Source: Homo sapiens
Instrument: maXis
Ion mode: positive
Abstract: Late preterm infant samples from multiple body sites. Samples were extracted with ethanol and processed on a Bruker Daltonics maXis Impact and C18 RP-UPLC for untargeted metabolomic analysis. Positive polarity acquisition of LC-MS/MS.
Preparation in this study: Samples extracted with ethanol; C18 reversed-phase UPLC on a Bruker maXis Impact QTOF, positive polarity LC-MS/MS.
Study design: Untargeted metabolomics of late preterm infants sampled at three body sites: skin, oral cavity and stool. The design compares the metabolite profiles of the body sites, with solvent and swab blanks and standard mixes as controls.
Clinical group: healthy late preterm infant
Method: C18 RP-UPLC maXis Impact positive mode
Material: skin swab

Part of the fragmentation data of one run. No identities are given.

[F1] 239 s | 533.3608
30-100%: m/z 89.0620,124.0854,133.0905,144.0832,177.1180
10-30%: m/z 166.0991,221.1446,232.1394,233.0852,277.1093,321.1792,337.1208,513.7907
0-10%: m/z 102.0671,133.0477,188.1103,199.1030,225.1253,240.1201,259.0949,295.1230,531.2937

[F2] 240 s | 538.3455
30-100%: m/z 89.0622,102.0707,124.0857,133.0905,177.1194,535.3080,535.8080
10-30%: m/z 80.0563,87.0481,144.0801,146.0999,155.1062,166.0967,277.1061,337.1171,536.3103
0-10%: m/z 73.0298,111.0776,115.0795,131.0749,134.0908,188.1106,221.1489,536.8170

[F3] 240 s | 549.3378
30-100%: m/z 89.0624,133.0902,177.1191,337.1172
10-30%: m/z 144.0820,166.0954,233.0875,338.1230
0-10%: m/z 102.0702,111.0759,124.0824,134.0925,221.1471,339.1262,547.2825

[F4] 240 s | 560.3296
30-100%: m/z 560.3295
0-10%: m/z 89.0618,133.0912,144.0824,166.0973,177.1181,188.1138,210.1221,221.1465,265.1741,277.1107,283.1859,287.1609,337.1177,349.1686,351.1898,535.3128,557.3209,557.8249,558.3223,558.8100

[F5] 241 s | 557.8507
30-100%: m/z 89.0615,133.0902,144.0822,177.1195,277.1073
10-30%: m/z 102.0705,155.1048,166.0950,175.1031,188.1125,221.1475,232.1380,259.0951,265.1738,555.2100
0-10%: m/z 117.0867,124.0801,134.0921,210.1230,233.0868,240.1213,243.1169,337.1179,349.1749,349.2080,535.3066

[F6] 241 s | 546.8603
30-100%: m/z 133.0904,337.1186
10-30%: m/z 89.0622,144.0808,177.1187,233.0878,338.1211
0-10%: m/z 80.0556,87.0452,166.0977,221.1459,234.0900,335.2003

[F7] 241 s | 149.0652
30-100%: m/z 105.0376
10-30%: m/z 95.0511,106.0449,149.0634
0-10%: m/z 77.0416,78.0458

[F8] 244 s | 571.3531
30-100%: m/z 89.0627,133.0905,177.1191,365.1483
10-30%: m/z 102.0684,124.0852,144.0826,166.0960,188.1115,221.1548,337.1103,569.3398
0-10%: m/z 87.0499,125.1000,134.0944,167.0775,184.0796,209.0768,259.0983,261.1089,279.1683,291.1028,359.1666,360.1607,398.1456,568.2924,568.3650

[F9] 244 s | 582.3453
30-100%: m/z 133.0907,582.3447
10-30%: m/z 89.0625,177.1188,579.3360
0-10%: m/z 73.0304,80.0566,87.0463,102.0708,124.0864,131.0755,134.0945,144.0821,146.0989,155.1045,166.0972,181.0562,188.1119,221.1467,239.1595,240.1234,267.1674,337.1222,579.8381,580.3412,580.8384

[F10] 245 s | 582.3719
30-100%: m/z 89.0626,133.0902,579.3403
10-30%: m/z 102.0703,124.0852,144.0838,155.1058,166.0953,177.1185,221.1469,267.1689,337.1224,579.8342,580.3299
0-10%: m/z 73.0299,80.0575,87.0475,111.0803,134.0952,146.1010,175.0999,177.0901,178.1205,188.1122,222.1520,265.1485,339.1693,437.2562,507.2976,579.2484,580.8361

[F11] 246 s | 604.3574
30-100%: m/z 604.3589
10-30%: m/z 89.0618,133.0908
0-10%: m/z 87.0460,102.0715,111.0812,117.0967,124.0858,131.0768,134.0935,144.0825,146.1009,155.1011,166.0940,175.1020,177.1194,188.1131,221.1465,283.1847,289.1141,289.1498,291.1679,293.1566,337.1204,365.1480,367.2254,375.2083,435.2286,601.3436,601.8474,602.3519

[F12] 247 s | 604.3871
30-100%: m/z 89.0630,102.0711,133.0902,144.0823,177.1203,601.3478
10-30%: m/z 124.0855,146.0990,155.1071,166.0958,188.1124,210.1257,221.1463,293.1836,337.1215,365.1457,601.8484,602.3536
0-10%: m/z 80.0563,107.0752,117.0979,131.0768,134.0899,279.1113,283.1683,283.1947,289.1475,291.1713,316.1091,366.1534,601.2917

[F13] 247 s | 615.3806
30-100%: m/z 89.0626,133.0907,177.1210
10-30%: m/z 124.0847,144.0822,146.0988,188.1124,283.1801,303.1366,337.1135,612.3629
0-10%: m/z 80.0580,87.0474,102.0715,131.0754,166.0938,178.1220,199.1341,210.1363,221.1455,283.1516,285.0847,301.1516,304.1440,305.1499,307.1768,338.1230,349.2094,375.1899,387.1468,407.2204,611.8441,612.8594,613.3871

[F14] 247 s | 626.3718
30-100%: m/z 623.0551,626.3718
10-30%: m/z 133.0904,541.0316,623.3627,624.0568
0-10%: m/z 89.0628,144.0820,177.1203,622.0534

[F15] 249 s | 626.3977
30-100%: m/z 623.0555
10-30%: m/z 133.0909,624.0555
0-10%: m/z 151.0447,177.1187,541.0258,542.0339,622.0482,623.3682

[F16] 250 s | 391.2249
30-100%: m/z 389.2672,391.2246
10-30%: m/z 373.2112
0-10%: m/z 149.0653,189.1229,227.1374,235.1029,251.1363,333.1788,374.2108,375.2313

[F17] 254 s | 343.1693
30-100%: m/z 105.0375,163.0818
10-30%: m/z 164.0855
0-10%: m/z 91.0567,106.0387,135.0830,145.1037,149.0646,149.0994,150.0685,155.1130,163.1181,181.0559,189.1346

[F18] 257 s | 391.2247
30-100%: m/z 389.2671,391.2249
10-30%: m/z 149.0613,251.1376,375.2285,389.2067
0-10%: m/z 109.1045,149.1007,177.0993,235.1020,373.2121,374.2124

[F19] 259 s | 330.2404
30-100%: m/z 149.0654
10-30%: m/z 105.0363,209.1255
0-10%: m/z 125.0663,150.0707

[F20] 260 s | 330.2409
30-100%: m/z 149.0652,209.1252
10-30%: m/z 105.0378,125.0634
0-10%: m/z 127.1150,150.0690,163.1204,181.1281,191.1151

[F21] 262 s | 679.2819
30-100%: m/z 337.1190,365.1510
10-30%: m/z 338.1204,351.2297,366.1556
0-10%: m/z 335.1954,336.2010,351.1570,363.1976,365.2112,367.1560,367.2212,677.3972

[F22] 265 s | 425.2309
30-100%: m/z 423.2535,425.2312
10-30%: m/z 209.0870,423.2234
0-10%: m/z 83.0871,125.1006,127.1172,227.1378,229.0630,255.1020,263.0919,267.1680,422.2700

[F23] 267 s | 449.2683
30-100%: m/z 449.2681
10-30%: m/z 335.1972,447.2481
0-10%: m/z 149.0631,153.0991,163.1181,189.1236,191.1192,204.0533,215.0286,227.1345,235.0986,245.1477,249.0727,333.1481,393.2327,431.2508,433.2854

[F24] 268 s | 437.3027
30-100%: m/z 435.2540,437.3055
10-30%: m/z 419.2961
0-10%: m/z 197.0183,417.2417,417.2845,419.2640,420.2926

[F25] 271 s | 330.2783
30-100%: m/z 149.0658,158.1606
10-30%: m/z 105.0376
0-10%: m/z 140.1477,150.0677,159.1634

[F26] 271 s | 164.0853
30-100%: m/z 105.0378
10-30%: m/z 77.0413,95.0522
0-10%: m/z 106.0425

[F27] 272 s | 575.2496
30-100%: m/z 261.1199,337.1187
10-30%: m/z 338.1223
0-10%: m/z 262.1230

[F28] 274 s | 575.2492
30-100%: m/z 261.1208,337.1191
10-30%: m/z 338.1221
0-10%: m/z 262.1239,365.1483

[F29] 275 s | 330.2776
30-100%: m/z 105.0370,149.0650
10-30%: m/z 170.1257
0-10%: m/z 109.1038,125.1015,150.0689,152.1138,153.0994,158.1599,188.1366,209.0672

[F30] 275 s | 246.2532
30-100%: m/z 246.2531
10-30%: m/z 106.0886,228.2416
0-10%: m/z 88.0774,151.0393,215.0303

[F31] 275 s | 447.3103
30-100%: m/z 447.3109
0-10%: m/z 97.1062,99.0495,107.0923,123.0857,125.1002,149.1027,189.1210,197.0172,207.1427,209.1277,215.0320,227.1376,245.1500,251.1351,261.1229,309.1773,333.1785,335.1659,335.1975,413.2328,445.2376,445.2795

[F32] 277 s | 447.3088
30-100%: m/z 447.3102
10-30%: m/z 227.1375
0-10%: m/z 123.0854,125.1013,189.1195,195.1048,197.0213,209.1278,215.0301,229.0829,243.1280,245.1464,247.0862,251.1357,261.1223,309.1740,335.1971,393.2357,413.2357,414.2380,433.2823,445.2403,445.2781

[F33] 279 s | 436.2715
30-100%: m/z 125.1007,171.1106,189.1188,213.1206,227.1370,231.1343,245.1497,319.1650,383.2272,401.2306,433.2398,433.2694
10-30%: m/z 83.0885,97.1059,109.1066,111.0857,135.0853,149.0728,157.0889,175.1029,214.1210,251.1383,267.1292,320.1684,321.1866,333.1754,335.1955,377.2171,402.2373,417.2813,419.2682,434.2664

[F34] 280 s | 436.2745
30-100%: m/z 105.0396,189.1186,213.1224,227.1374,245.1512,319.1647,417.2764,433.2378,433.2749,434.2795
10-30%: m/z 111.0842,123.0857,125.0999,143.1124,155.1122,157.0896,163.0802,171.1090,175.1051,231.1356,249.1622,291.1016,291.2097,317.1857,335.1986,361.1757,377.2082,383.2192,401.2302,434.2429

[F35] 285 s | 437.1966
30-100%: m/z 435.1803
10-30%: m/z 435.2883
0-10%: m/z 235.1424,377.1710

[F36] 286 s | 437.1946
30-100%: m/z 435.1800
10-30%: m/z 435.2893
0-10%: m/z 235.1436,377.1720,435.2557,437.1917

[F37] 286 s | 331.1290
30-100%: m/z 105.0377,149.0651
10-30%: m/z 150.0706,331.1270
0-10%: m/z 109.1045

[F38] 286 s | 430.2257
30-100%: m/z 149.0657,235.1425
10-30%: m/z 105.0378,131.0922,133.1054,150.0695,175.1189,427.2481,428.2527
0-10%: m/z 89.0621,93.0736,107.0915,113.0659,125.0990,142.0801,147.0865,151.0751,157.1078,159.0710,193.0936,209.1259,236.1452,369.2075

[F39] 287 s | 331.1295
30-100%: m/z 105.0373,149.0653
10-30%: m/z 150.0677,331.1272
0-10%: m/z 81.0725

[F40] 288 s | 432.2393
30-100%: m/z 125.1006,171.1096,189.1201,227.1370,245.1481
10-30%: m/z 97.1048,149.0656,175.1201,235.1439,246.1517,397.2381,415.2495
0-10%: m/z 107.0889,133.1043,135.0854,143.1094,153.0972,190.1247,228.1420
